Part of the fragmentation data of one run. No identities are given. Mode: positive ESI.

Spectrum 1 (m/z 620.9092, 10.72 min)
strong (>30%): 620.9097
medium (5-30%): 133.0909 144.0773 166.0950 177.1116 221.1408 289.1537 333.1875 377.2115

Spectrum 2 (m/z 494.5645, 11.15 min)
strong (>30%): 494.5626
medium (5-30%): 270.3163
weak (<5%): 268.2970

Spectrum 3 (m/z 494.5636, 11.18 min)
strong (>30%): 494.5636
weak (<5%): 270.3173

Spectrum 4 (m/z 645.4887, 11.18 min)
strong (>30%): 645.4886
weak (<5%): 643.4665

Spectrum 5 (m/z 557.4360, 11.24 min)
strong (>30%): 557.4370

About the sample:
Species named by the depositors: Homo sapiens
MS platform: maXis
Preparation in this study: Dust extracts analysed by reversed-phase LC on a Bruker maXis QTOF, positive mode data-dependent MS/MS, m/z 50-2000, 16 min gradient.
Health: no asthma
Material: child mattress dust
Project: Mattress Dust
